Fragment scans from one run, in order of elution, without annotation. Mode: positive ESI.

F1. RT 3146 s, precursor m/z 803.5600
182.183[4%]
203.081[6%]
204.151[5%]
219.113[100%]
220.146[81%]
221.125[24%]
505.384[3%]
506.344[2%]
561.490[2%]
562.556[2%]
618.420[4%]
674.010[3%]
729.646[5%]
730.612[10%]
768.731[5%]
784.864[3%]
785.801[15%]
786.575[45%]

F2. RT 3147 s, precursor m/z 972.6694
234.185[4%]
277.142[4%]
278.209[7%]
348.359[3%]
352.410[15%]
427.953[9%]
480.216[3%]
580.438[7%]
609.231[6%]
621.354[100%]
623.358[7%]
645.476[4%]
678.573[5%]
682.640[5%]
683.608[4%]
686.610[4%]
703.467[5%]
713.942[14%]
733.781[4%]
770.676[5%]
780.558[3%]
823.627[4%]
877.874[3%]
890.977[2%]
908.718[5%]
916.807[5%]
926.050[3%]
926.797[3%]
936.942[2%]
945.905[6%]
958.932[6%]

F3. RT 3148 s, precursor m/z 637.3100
147.118[2%]
337.027[11%]
393.090[21%]
469.123[4%]
525.185[39%]
581.249[100%]
637.310[12%]

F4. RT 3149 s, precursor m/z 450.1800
97.102[5%]
109.102[7%]
146.012[4%]
181.064[4%]
203.088[4%]
211.250[5%]
242.767[5%]
321.029[7%]
349.696[4%]
377.095[100%]
378.242[4%]
380.004[4%]
432.396[7%]
433.157[28%]
433.404[11%]
444.153[5%]

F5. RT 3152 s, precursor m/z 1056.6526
271.223[4%]
354.155[11%]
357.840[8%]
401.384[4%]
419.395[5%]
464.471[5%]
537.624[7%]
539.284[7%]
565.343[7%]
566.195[4%]
621.397[100%]
623.178[3%]
642.787[9%]
644.498[6%]
646.270[4%]
656.629[10%]
672.729[11%]
689.307[5%]
715.515[6%]
732.614[3%]
733.601[14%]
746.773[8%]
774.808[11%]
792.604[4%]
801.693[6%]
824.694[5%]
907.026[4%]
920.780[8%]
926.269[6%]
967.019[4%]
1000.576[7%]
1010.607[5%]
1013.141[7%]
1021.833[9%]
1038.293[9%]
1039.788[6%]

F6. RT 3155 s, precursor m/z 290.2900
107.080[18%]
127.109[7%]
156.028[8%]
161.188[14%]
163.072[9%]
177.195[10%]
178.195[13%]
194.245[8%]
211.148[11%]
216.251[8%]
227.199[16%]
228.139[12%]
230.146[16%]
230.948[11%]
247.985[39%]
272.278[100%]
273.220[99%]
274.159[11%]

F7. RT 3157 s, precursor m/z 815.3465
116.969[32%]
184.075[15%]
195.038[100%]

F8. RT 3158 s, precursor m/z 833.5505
107.050[12%]
115.076[7%]
117.093[11%]
125.000[7%]
151.967[5%]
163.113[9%]
184.075[100%]
185.079[9%]
189.989[4%]
201.929[4%]
219.177[42%]
234.074[4%]
245.909[5%]
306.834[4%]
314.144[5%]
328.046[5%]
395.175[5%]
457.742[5%]
463.862[6%]
502.878[5%]
527.798[6%]
628.776[5%]
731.172[5%]
763.576[6%]

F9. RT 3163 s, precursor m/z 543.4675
261.206[2%]
313.195[8%]
314.228[3%]
417.423[3%]
431.352[3%]
445.431[2%]
469.493[2%]
470.494[4%]
471.435[14%]
487.135[12%]
488.300[2%]
495.484[2%]
496.450[11%]
498.302[3%]
508.406[29%]
525.494[100%]
526.435[49%]

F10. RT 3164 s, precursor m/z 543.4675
269.318[2%]
313.115[4%]
381.245[3%]
410.734[3%]
417.317[3%]
430.297[3%]
431.208[3%]
470.559[3%]
471.517[15%]
487.148[18%]
489.549[3%]
496.322[14%]
498.429[2%]
507.328[4%]
508.417[32%]
525.439[100%]
526.410[47%]
534.799[2%]

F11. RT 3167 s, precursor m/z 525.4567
95.087[25%]
97.102[20%]
109.102[24%]
111.118[12%]
121.102[17%]
123.118[18%]
125.097[9%]
135.118[17%]
137.134[9%]
139.113[11%]
149.134[15%]
153.129[11%]
157.124[6%]
163.150[11%]
167.145[9%]
171.140[6%]
177.166[7%]
181.161[9%]
185.155[6%]
191.182[6%]
195.176[7%]
209.192[6%]
223.208[6%]
237.224[6%]
239.049[9%]
317.324[15%]
335.334[30%]
345.319[32%]
361.314[18%]
363.330[100%]
381.340[18%]
399.351[98%]
417.377[6%]
435.388[28%]
453.398[49%]
469.123[24%]

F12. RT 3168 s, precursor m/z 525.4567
381.347[10%]
435.419[13%]
453.414[100%]
454.102[4%]
469.140[4%]
507.469[44%]

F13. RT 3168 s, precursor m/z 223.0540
123.060[2%]
141.045[10%]
143.094[26%]
149.111[10%]
151.101[2%]
153.125[6%]
154.987[2%]
157.115[4%]
159.133[31%]
163.190[7%]
176.136[2%]
177.106[10%]
179.034[2%]
183.106[8%]
187.022[6%]
195.043[4%]
205.123[100%]
205.963[2%]
207.100[19%]
223.052[5%]

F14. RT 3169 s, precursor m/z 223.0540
137.129[2%]
141.150[10%]
143.128[29%]
146.993[2%]
148.998[8%]
157.100[8%]
159.156[55%]
177.027[13%]
179.161[6%]
181.133[5%]
183.165[8%]
193.035[2%]
195.238[5%]
205.085[100%]
205.867[7%]
207.000[15%]

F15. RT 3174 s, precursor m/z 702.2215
184.117[20%]
209.041[7%]
283.320[7%]
284.231[8%]
297.076[8%]
313.354[19%]
339.344[31%]
355.190[19%]
364.282[100%]
371.115[32%]
372.092[8%]
390.390[75%]
421.498[11%]
429.124[20%]
440.281[15%]
444.412[8%]
445.084[62%]
473.031[9%]
479.348[8%]
496.428[29%]
556.624[9%]
561.589[21%]
626.592[9%]
629.711[10%]
639.652[12%]
642.685[9%]
644.510[14%]
645.678[10%]
646.445[14%]
667.185[64%]
670.891[9%]
674.708[7%]
683.699[12%]
684.569[48%]
685.516[38%]
693.733[23%]

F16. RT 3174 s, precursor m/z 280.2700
95.087[17%]
97.102[10%]
100.077[5%]
107.087[4%]
109.102[17%]
111.118[5%]
114.093[10%]
119.087[4%]
121.102[8%]
123.118[12%]
128.108[8%]
133.103[7%]
135.118[9%]
137.134[9%]
142.124[6%]
147.118[8%]
149.134[10%]
151.113[3%]
151.150[9%]
153.129[4%]
156.140[5%]
161.134[8%]
163.150[8%]
165.165[9%]
170.156[5%]
175.150[7%]
179.181[8%]
184.171[6%]
189.166[5%]
198.187[5%]
221.229[5%]
223.054[5%]
224.058[10%]
245.229[60%]
263.240[83%]
280.267[100%]

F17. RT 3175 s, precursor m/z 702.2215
175.129[7%]
184.011[31%]
223.104[11%]
297.259[17%]
311.354[8%]
313.261[12%]
315.054[7%]
339.328[12%]
353.304[7%]
355.166[15%]
364.255[100%]
371.077[17%]
372.113[8%]
390.323[84%]
429.135[32%]
440.228[19%]
444.545[11%]
445.178[78%]
496.239[40%]
503.118[17%]
509.220[9%]
519.206[13%]
540.424[9%]
549.972[9%]
561.536[21%]
585.593[8%]
625.548[8%]
639.824[9%]
644.413[12%]
646.361[28%]
650.987[7%]
667.071[53%]
683.525[18%]
684.503[81%]
685.509[45%]
688.217[9%]

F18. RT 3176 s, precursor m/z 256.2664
83.104[7%]
98.095[6%]
116.155[19%]
129.104[11%]
136.152[11%]
158.119[9%]
181.136[13%]
184.140[9%]
196.032[13%]
202.205[17%]
210.089[24%]
221.141[6%]
224.196[19%]
227.256[20%]
228.095[29%]
229.247[6%]
238.222[100%]
239.108[45%]

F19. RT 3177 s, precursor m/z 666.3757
215.145[3%]
223.054[3%]
271.208[7%]
279.117[9%]
335.180[11%]
433.159[5%]
453.127[7%]
509.190[38%]
565.253[16%]
621.316[100%]

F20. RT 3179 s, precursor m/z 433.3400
98.985[8%]
147.118[23%]
149.025[30%]
171.151[6%]
189.166[7%]
215.145[5%]
223.054[8%]
245.000[66%]
279.118[11%]
321.032[37%]
377.096[100%]

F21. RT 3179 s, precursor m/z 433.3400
85.089[5%]
127.148[8%]
141.104[8%]
215.141[4%]
222.991[4%]
245.068[4%]
275.110[8%]
279.205[10%]
289.099[7%]
293.144[11%]
307.275[6%]
321.031[16%]
377.104[100%]
378.003[4%]
415.421[8%]
416.368[2%]

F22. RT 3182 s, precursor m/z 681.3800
425.295[2%]
541.431[2%]
621.487[13%]
622.409[100%]
623.680[3%]
625.346[6%]
639.650[4%]
646.549[7%]
663.674[5%]
664.528[5%]
673.109[3%]

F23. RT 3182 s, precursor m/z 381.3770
83.087[6%]
95.085[13%]
109.081[13%]
123.059[10%]
125.162[4%]
135.084[4%]
137.091[6%]
149.116[3%]
151.071[7%]
163.177[3%]
165.168[3%]
177.087[3%]
179.189[3%]
191.166[3%]
193.205[3%]
205.193[2%]
233.266[4%]
249.279[4%]
255.126[4%]
261.215[2%]
263.275[2%]
267.235[3%]
269.279[3%]
275.298[2%]
283.245[2%]
289.230[4%]
291.343[2%]
297.326[3%]
309.335[6%]
313.302[2%]
325.306[3%]
327.335[8%]
335.356[6%]
345.362[40%]
363.327[100%]
364.206[3%]

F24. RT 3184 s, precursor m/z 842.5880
94.080[12%]
96.956[11%]
117.944[10%]
183.888[11%]
184.075[39%]
184.133[11%]
217.161[18%]
219.176[73%]
220.180[24%]
259.172[67%]
260.174[26%]
326.739[11%]
377.000[11%]
406.201[100%]
409.179[15%]
457.379[24%]
624.370[85%]
780.264[10%]
797.766[13%]
810.264[11%]

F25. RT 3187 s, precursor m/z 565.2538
215.087[4%]
241.156[3%]
271.197[10%]
279.092[5%]
281.271[4%]
309.287[4%]
335.159[14%]
453.129[7%]
493.541[2%]
509.186[100%]

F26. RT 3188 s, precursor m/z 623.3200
215.144[4%]
223.118[4%]
239.148[5%]
241.240[4%]
242.244[4%]
271.212[5%]
272.310[7%]
273.223[4%]
279.123[5%]
280.101[5%]
295.115[5%]
296.162[5%]
321.061[5%]
335.182[5%]
336.213[8%]
337.316[5%]
351.296[5%]
352.200[7%]
361.160[12%]
377.134[10%]
378.211[12%]
416.235[4%]
417.210[61%]
433.199[64%]
434.219[100%]
435.220[23%]
454.253[10%]
455.217[4%]
509.278[6%]
510.308[27%]
511.267[26%]
565.512[7%]
566.347[37%]
567.325[69%]

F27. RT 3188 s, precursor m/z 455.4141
95.086[8%]
97.102[12%]
109.103[17%]
147.918[7%]
159.080[9%]
171.008[17%]
206.034[6%]
223.054[100%]
224.057[68%]
225.060[69%]
233.156[13%]
241.066[23%]
242.067[25%]
243.070[27%]
262.911[8%]
279.351[8%]
315.160[75%]
329.176[61%]
329.268[9%]
365.337[16%]
383.266[9%]
398.070[24%]
399.069[78%]
401.351[14%]

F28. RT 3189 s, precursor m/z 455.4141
223.098[3%]
233.073[3%]
315.138[3%]
329.272[3%]
382.318[4%]
383.308[20%]
398.071[3%]
399.115[14%]
437.380[100%]
438.278[3%]

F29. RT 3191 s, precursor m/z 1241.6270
351.252[6%]
433.345[8%]
504.541[7%]
585.241[6%]
596.760[12%]
599.552[8%]
621.456[100%]
726.845[5%]
795.581[8%]
837.518[8%]
945.566[8%]
971.987[9%]
983.462[8%]
1000.578[5%]
1111.816[7%]
1156.484[8%]
1180.055[14%]
1181.800[4%]
1185.761[30%]
1201.694[11%]
1223.779[15%]

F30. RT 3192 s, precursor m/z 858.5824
106.847[2%]
121.005[2%]
123.894[2%]
165.956[2%]
181.028[5%]
184.075[7%]
195.038[5%]
219.177[5%]
313.123[3%]
342.883[2%]
368.003[2%]
369.186[48%]
370.189[26%]
377.191[4%]
434.262[3%]
445.315[2%]
526.749[2%]
569.786[3%]
615.133[2%]
681.976[3%]
689.306[6%]
690.311[16%]
731.022[2%]
745.375[17%]
746.374[59%]
801.433[16%]
802.436[100%]
806.645[2%]
840.154[2%]

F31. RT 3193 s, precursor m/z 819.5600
107.050[4%]
163.113[23%]
164.117[11%]
184.075[7%]
203.145[2%]
219.176[100%]
220.180[69%]
221.183[14%]

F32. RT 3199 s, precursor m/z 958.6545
259.288[8%]
339.256[6%]
386.872[19%]
516.570[12%]
522.206[12%]
540.557[7%]
548.683[10%]
565.494[10%]
588.625[14%]
615.870[7%]
621.383[58%]
632.037[17%]
635.463[16%]
651.032[7%]
660.602[7%]
687.771[10%]
710.472[11%]
715.983[17%]
717.871[7%]
740.694[8%]
746.661[12%]
755.553[10%]
756.941[12%]
784.799[8%]
787.621[11%]
807.736[11%]
827.005[8%]
840.830[15%]
858.651[9%]
860.684[12%]
895.518[7%]
896.787[11%]
902.603[12%]
927.305[21%]
940.519[28%]
941.748[100%]

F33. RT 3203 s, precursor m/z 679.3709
184.101[59%]
261.025[35%]
267.963[64%]
297.249[53%]
353.386[72%]
373.341[67%]
411.007[46%]
422.933[57%]
537.493[39%]
543.613[29%]
560.754[40%]
581.385[100%]
607.657[68%]
616.593[66%]
619.663[72%]
636.556[78%]
647.310[30%]
662.586[62%]

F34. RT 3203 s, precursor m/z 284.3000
114.083[3%]
124.123[4%]
128.134[3%]
129.098[3%]
130.117[2%]
138.132[3%]
143.119[3%]
150.159[3%]
151.155[4%]
157.198[3%]
158.151[4%]
172.206[2%]
182.190[2%]
183.198[3%]
186.227[3%]
200.114[2%]
213.233[3%]
227.146[3%]
247.235[5%]
248.275[20%]
249.228[71%]
266.241[45%]
267.210[100%]

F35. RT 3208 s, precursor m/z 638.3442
95.893[6%]
118.114[5%]
200.974[7%]
394.100[12%]
449.987[5%]
453.102[9%]
526.190[25%]
581.247[16%]
582.252[100%]
615.721[6%]

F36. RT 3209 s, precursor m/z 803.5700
102.910[4%]
111.097[5%]
131.012[4%]
174.915[4%]
195.026[6%]
210.830[5%]
219.177[100%]
220.180[80%]
221.183[22%]
314.249[5%]
347.952[6%]
565.228[6%]
607.724[5%]
626.378[5%]
765.758[4%]

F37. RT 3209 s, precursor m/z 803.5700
203.134[6%]
204.113[6%]
205.133[2%]
219.164[100%]
220.133[80%]
221.132[17%]
505.220[3%]
506.277[2%]
561.367[4%]
674.130[2%]
728.576[2%]
729.623[4%]
730.605[14%]
784.174[2%]
784.881[2%]
785.921[27%]
786.576[33%]

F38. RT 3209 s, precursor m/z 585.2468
211.121[19%]
339.962[15%]
566.942[4%]
568.146[100%]

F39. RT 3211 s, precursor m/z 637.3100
393.091[6%]
525.185[18%]
581.249[100%]
637.312[42%]

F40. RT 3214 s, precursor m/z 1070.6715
283.197[10%]
377.463[16%]
395.881[10%]
449.465[19%]
450.227[7%]
507.545[27%]
508.507[12%]
613.355[14%]
620.428[8%]
621.604[10%]
655.100[8%]
656.608[10%]
674.176[7%]
680.605[13%]
686.353[9%]
729.565[7%]
737.384[23%]
763.070[15%]
785.033[17%]
813.774[8%]
842.830[7%]
871.614[13%]
896.890[9%]
946.704[8%]
950.960[9%]
980.897[10%]
982.699[25%]
993.703[14%]
994.887[8%]
1008.926[10%]
1014.134[100%]
1014.921[84%]
1015.739[23%]
1022.915[7%]
1026.055[7%]
1052.640[66%]

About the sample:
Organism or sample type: Mus musculus
MS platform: LTQ Orbitrap Velos
Preparation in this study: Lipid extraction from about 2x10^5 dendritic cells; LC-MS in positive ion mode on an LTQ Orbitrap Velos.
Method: lipidomics, positive mode, LTQ Orbitrap Velos
Material: dendritic cells
Time: 0 h
Treatment: untreated
Study: Mouse dendritic cell lipidome response to wild-type West Nile virus (WNV-NY)
Keywords: omics, proteomics, West Nile virus
MassIVE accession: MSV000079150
